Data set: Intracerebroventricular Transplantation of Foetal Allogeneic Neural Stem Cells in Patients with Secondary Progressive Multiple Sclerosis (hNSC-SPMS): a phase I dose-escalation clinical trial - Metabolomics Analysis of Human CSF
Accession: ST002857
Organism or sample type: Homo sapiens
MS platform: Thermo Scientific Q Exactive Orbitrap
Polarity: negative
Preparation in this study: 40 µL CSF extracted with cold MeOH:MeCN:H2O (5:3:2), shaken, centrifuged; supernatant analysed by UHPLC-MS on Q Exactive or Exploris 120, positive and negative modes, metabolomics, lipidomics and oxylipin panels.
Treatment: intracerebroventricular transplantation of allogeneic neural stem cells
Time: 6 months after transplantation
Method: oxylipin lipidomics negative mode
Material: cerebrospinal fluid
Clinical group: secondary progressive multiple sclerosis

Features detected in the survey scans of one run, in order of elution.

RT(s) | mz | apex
286 | 434.991 | 3.2e4
287 | 649.089 | 3.9e4
287 | 627.495 | 2.3e4
287 | 571.046 | 2.2e4
287 | 316.057 | 2.1e4
287 | 613.112 | 2.0e4
287 | 583.029 | 2.8e4
288 | 493.124 | 1.3e5
288 | 402.243 | 5.7e4
288 | 443.062 | 5.0e4
288 | 333.049 | 4.7e4
288 | 359.047 | 3.6e4
288 | 451.041 | 1.9e4
288 | 313.042 | 2.3e5
288 | 407.086 | 2.0e5
288 | 685.116 | 1.1e5
288 | 339.290 | 9.2e4
288 | 403.937 | 7.5e4
288 | 505.052 | 7.4e4
288 | 402.255 | 5.5e4
288 | 477.075 | 5.4e4
288 | 314.042 | 4.8e4
288 | 471.080 | 4.7e4
288 | 453.092 | 3.8e4
288 | 417.071 | 3.5e4
288 | 340.203 | 3.2e4
288 | 315.254 | 3.2e4
288 | 583.433 | 2.1e4
288 | 387.060 | 8.7e4
289 | 613.076 | 2.2e5
289 | 527.020 | 1.5e5
289 | 226.007 | 2.1e5
289 | 227.004 | 2.1e5
289 | 312.172 | 1.6e5
289 | 614.076 | 1.6e5
289 | 431.032 | 1.5e5
289 | 267.054 | 1.1e5
289 | 139.006 | 1.0e5
290 | 551.148 | 2.8e5
290 | 243.035 | 1.9e5
